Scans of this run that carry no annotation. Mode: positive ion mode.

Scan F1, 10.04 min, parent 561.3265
strong (>30%): 561.3250 559.3817
medium (5-30%): 559.5167 515.3235 458.2858 457.2714 165.0954
weak (<5%): 559.2854 558.3092 555.6258 487.2740 381.2824 327.3330 311.2943 310.3297 282.2899 200.0673 195.0997

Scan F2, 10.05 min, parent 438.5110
strong (>30%): 438.5051 98.9841
medium (5-30%): 116.9945 87.0417
weak (<5%): 436.4103 436.3367 436.2704 394.9640 379.2078 358.3102 273.2173 239.1478 121.0685

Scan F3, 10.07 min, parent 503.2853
strong (>30%): 501.3771 501.3267 487.2497 480.3174 462.9742 457.2762 451.3241 364.2924 288.7404 168.0426
medium (5-30%): 500.3685 463.0206 443.3302 365.2086 362.3049 311.3032 145.0206 87.0438

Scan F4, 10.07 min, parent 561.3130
strong (>30%): 559.5188 559.3821
medium (5-30%): 546.5351 516.3302 515.3352 513.3402 512.4393 499.3259 497.2593 458.2664 457.2791 326.1529 183.0645 177.1123 168.0765 125.0838
weak (<5%): 451.2103 390.0965

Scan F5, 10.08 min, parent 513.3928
strong (>30%): 513.3865 511.3907
medium (5-30%): 511.4502 510.5107 510.3963 489.8018 487.3238 457.3400 345.3329 333.1631 283.1741 266.2526 231.1694 177.0718 161.0523 147.0401 124.0925 121.0759

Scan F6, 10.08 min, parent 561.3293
strong (>30%): 561.3273 559.3808
medium (5-30%): 559.5217 558.4506 518.9868 515.3170 388.4120 369.2238 310.3077 289.1935 282.2773
weak (<5%): 558.5116 542.4061 313.1780 293.2010 280.1884 87.0441 83.0861

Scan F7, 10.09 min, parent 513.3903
strong (>30%): 513.3900 511.4083
medium (5-30%): 511.3307 510.4003 469.3224 465.3963 411.3135 405.4737 397.2898 291.1930 283.2412 283.1747 265.2608 239.0053 195.1302 148.1226 99.0804 89.0585

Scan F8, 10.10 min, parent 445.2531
strong (>30%): 443.3219 399.2429
medium (5-30%): 443.1839 432.0976 404.1198 399.7895 399.2993 395.7489 341.1921 167.0307 158.1409 137.0936 85.0622

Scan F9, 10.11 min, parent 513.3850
strong (>30%): 513.3867 147.0401
medium (5-30%): 511.6101 511.4089 510.1783 478.1941 470.3089 469.3040 466.4215 431.3476 327.1777 311.1705 283.1806 237.1494 213.0964 149.1359 135.1206 122.1119

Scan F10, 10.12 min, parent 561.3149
strong (>30%): 559.3797
medium (5-30%): 559.5157 515.3204 457.2686 271.1338
weak (<5%): 559.3152 558.5406 557.5172 494.0016 469.4785 422.3542 403.3330 371.2335 326.9555 285.2528 135.1055 130.0878 101.0722

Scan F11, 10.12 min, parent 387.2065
strong (>30%): 385.2948 385.2552 341.1958 335.4122 294.7477 149.1353 100.0702 97.0660
medium (5-30%): 385.3962 299.1501 265.9235 205.1925

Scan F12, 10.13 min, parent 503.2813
strong (>30%): 503.2836
medium (5-30%): 501.4143 501.3392 457.2821 89.0604
weak (<5%): 500.3684 486.4160 333.2058 311.2982 311.1334 293.2622 206.8848 198.0927 109.0999

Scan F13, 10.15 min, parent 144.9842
strong (>30%): 144.9822 121.9650
medium (5-30%): 131.9598
weak (<5%): 133.9585 123.9745

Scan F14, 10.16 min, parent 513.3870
strong (>30%): 513.3846 265.2506 133.0236
medium (5-30%): 510.4093 510.3599 505.8596 490.8101 487.3168 469.3120 465.3763 444.2809 411.2589 394.2957 318.8810 248.2487 226.9530 211.2057 149.1315

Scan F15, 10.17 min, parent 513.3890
strong (>30%): 513.3915
medium (5-30%): 511.3961 511.2144 510.4887 510.4080 510.3589 510.1181 495.3924 329.2554 327.2027 319.2260 308.9001 283.1769 168.1828 163.1477 134.0275 133.0278 100.0821

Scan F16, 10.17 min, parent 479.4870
strong (>30%): 477.3000 477.1310 476.3011 470.3269 436.3589 362.2018 328.3197 311.1410 197.2294 185.1431 181.1642 135.1237 129.0920 116.9958 98.9855 85.0296

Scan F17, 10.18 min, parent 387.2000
strong (>30%): 387.1992
medium (5-30%): 385.2540 342.2000 341.1923 210.9973 189.1308 154.1284 136.1225
weak (<5%): 385.2948 385.1992 385.0724 330.0799 251.0678 217.0763 203.1809 165.1309 127.0509 125.1296

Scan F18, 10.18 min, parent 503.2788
strong (>30%): 503.2846
medium (5-30%): 501.3738 458.2806 457.2781 354.2329
weak (<5%): 501.4518 501.3238 501.2144 501.0185 491.1343 460.2871 459.2920 458.3353 399.2109 394.3105 311.2981 311.1723 101.0912

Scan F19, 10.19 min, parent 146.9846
strong (>30%): 123.9642
medium (5-30%): 146.9854 133.9640 130.0831

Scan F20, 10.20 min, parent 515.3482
strong (>30%): 513.3871
medium (5-30%): 513.5145 512.3686 512.2558 511.4338 457.3448 457.2529 405.0919 371.2360 335.8039 283.2589 272.2938 256.2599 144.1115 106.9519 98.9830

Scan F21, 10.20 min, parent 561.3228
strong (>30%): 561.3239 559.3841
medium (5-30%): 559.5068 559.4714 558.4507 516.3157 515.3629 515.3124 473.2581 457.2767
weak (<5%): 559.1387 558.1686 481.4824 458.2792 310.3100 183.0579 144.0780 115.0760

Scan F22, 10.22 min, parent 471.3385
strong (>30%): 469.4181 469.1614 467.7205 466.6616 205.1048 183.1077 133.0919 95.0839

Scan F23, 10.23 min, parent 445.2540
strong (>30%): 443.3315 399.2333
medium (5-30%): 443.1562 442.3255 439.4626 436.2154 401.0014 385.1649 341.1950 226.1192 178.9884 165.0875

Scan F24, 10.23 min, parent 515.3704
strong (>30%): 513.3930
medium (5-30%): 513.3436 513.2958 512.4868 470.3570 469.2610 283.2550 273.1121 257.1731

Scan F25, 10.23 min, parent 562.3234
strong (>30%): 562.3278 560.3849 559.3812
medium (5-30%): 560.5226 560.4766 559.5115 548.3410 515.3187 485.8817 470.3050 415.2331 357.1920 310.3142 282.2635 191.0834 115.0723 111.0801 95.0906

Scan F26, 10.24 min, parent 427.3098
strong (>30%): 427.3045
medium (5-30%): 425.1989 410.2853 387.3496 359.0050 285.2616 256.2605 165.0897 90.9768

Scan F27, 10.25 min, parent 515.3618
strong (>30%): 513.3809 513.3124
medium (5-30%): 513.5231 496.3821 493.2498 448.2917 431.1893 430.1961 427.2694 353.2339 353.0232 261.2587 236.0806 232.0534 205.1568 188.1037 175.1304 81.0261

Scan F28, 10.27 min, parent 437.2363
strong (>30%): 437.2376 98.9834
medium (5-30%): 116.9933
weak (<5%): 435.1057 433.9811 423.2476 421.3641 419.3693 339.3763 319.1857 289.1280 270.2867 252.9658 189.1296 177.1636 87.0410 85.1023 80.9710

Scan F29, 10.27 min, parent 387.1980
strong (>30%): 387.1988
medium (5-30%): 385.3616 385.3016 385.2530 385.2151 385.1356 342.2096 341.1972 338.9885 295.1833 171.0232 137.9832 131.0863

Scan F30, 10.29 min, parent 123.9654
strong (>30%): 123.9649 83.0490

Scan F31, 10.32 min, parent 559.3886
strong (>30%): 559.3818
medium (5-30%): 557.5362 557.4338 557.3698 556.4086 556.3624 515.3150 515.0084 453.3146 327.3431 229.2093 87.0436
weak (<5%): 556.4853 517.3260 363.8628 305.2428 263.2372 203.1277

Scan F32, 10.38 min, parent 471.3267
strong (>30%): 471.3268
medium (5-30%): 469.3252 469.2470 469.1855 468.3611 452.3541 379.1899 303.0331 298.9457 158.0294 87.0435 87.0301 80.0583
weak (<5%): 468.4221 468.4045 432.9823 171.0127

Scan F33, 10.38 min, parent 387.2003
strong (>30%): 387.1985
medium (5-30%): 385.2643 381.0360 89.0512
weak (<5%): 385.2098 371.2384 341.1980 239.1154 236.8365 222.2177

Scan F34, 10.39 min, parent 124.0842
strong (>30%): 124.0868
weak (<5%): 83.0549

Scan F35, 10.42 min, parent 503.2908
strong (>30%): 503.2845
medium (5-30%): 501.3730 501.3310 457.2720 399.2249 339.2431 89.0624
weak (<5%): 501.1759 461.9516 458.2969 456.2092 441.0352 176.0671 159.0617 87.0450

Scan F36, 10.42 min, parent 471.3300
strong (>30%): 471.3295
medium (5-30%): 469.3877 469.3011 468.2470 252.1527 203.0013
weak (<5%): 469.4536 468.5519 453.3659 424.3293 402.9757 246.8024 141.1657

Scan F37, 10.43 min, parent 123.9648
strong (>30%): 123.9687 107.0579

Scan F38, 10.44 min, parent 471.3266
strong (>30%): 471.3260
medium (5-30%): 469.3517 469.3174 421.2013 172.1656
weak (<5%): 469.2110 468.3538

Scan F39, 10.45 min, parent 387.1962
strong (>30%): 387.1986
medium (5-30%): 385.2558 350.7341 319.1967 238.2215 174.0226 168.0697
weak (<5%): 367.3802 342.1972 339.3511 320.2324

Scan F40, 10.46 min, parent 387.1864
strong (>30%): 385.2573
medium (5-30%): 385.1775 372.2162 371.2260 342.1920 341.1972 340.0460 339.3364 283.1589 225.0786 214.1217 132.8232 80.9426

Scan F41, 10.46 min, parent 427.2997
strong (>30%): 427.3053
medium (5-30%): 425.2834 409.3262 382.3340 382.2991 380.3086 362.2283 241.1007 203.1493 191.1042 177.1052 177.0890 166.0907

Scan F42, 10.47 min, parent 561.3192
strong (>30%): 559.5186
medium (5-30%): 561.3272 559.3813
weak (<5%): 546.5294 518.9559 517.4245 516.2729 515.3328 306.2806 144.0773 115.9584

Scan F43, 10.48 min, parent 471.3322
strong (>30%): 471.3298
medium (5-30%): 469.4136 469.2893 338.3366 301.0021 290.1491 231.7559 212.2339 187.0303 133.0854
weak (<5%): 469.3554 468.3134 335.2748 294.9809

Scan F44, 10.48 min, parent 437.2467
strong (>30%): 98.9837
medium (5-30%): 435.1586 434.4582 261.1862 239.1498 116.9974 99.1179 87.0419
weak (<5%): 379.2148 267.1671

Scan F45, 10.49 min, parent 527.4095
strong (>30%): 527.4080 525.2843
medium (5-30%): 525.4335 525.3558 525.1642 524.6085 524.3201 462.9453 432.2744 405.1988 404.2481 333.2007 261.1471 228.2054 225.1989 147.1157 133.0210 102.0661

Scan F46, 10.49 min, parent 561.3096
strong (>30%): 559.5162 559.3836
weak (<5%): 559.7949 559.4542 559.3167 559.0089 558.7672 558.4067 558.3698 553.7229 551.3267 516.3344 515.3039 469.3115 284.2964 282.2689 265.1068 124.0516

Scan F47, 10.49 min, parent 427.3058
strong (>30%): 427.3021
medium (5-30%): 407.1847 379.2173 195.1272 187.0724 167.0672
weak (<5%): 379.9144 280.1505 221.1190 175.1095

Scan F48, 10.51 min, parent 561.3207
strong (>30%): 561.3237 559.5200 559.3825
medium (5-30%): 515.3318
weak (<5%): 553.2690 550.3582 546.5165 545.0381 517.3399 483.4555 473.2565 457.2567 407.4713 376.9807 203.1256 183.0679 179.1047 165.1003

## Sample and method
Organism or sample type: Homo sapiens
Acquired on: maXis impact HD
Preparation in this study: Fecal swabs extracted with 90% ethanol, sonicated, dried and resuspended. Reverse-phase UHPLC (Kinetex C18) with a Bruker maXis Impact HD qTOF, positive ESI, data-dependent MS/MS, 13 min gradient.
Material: stool (fecal swab)
Method: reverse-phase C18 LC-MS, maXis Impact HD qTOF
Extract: 90% ethanol-water
Study: American Gut Phase 1 - Metabolomics
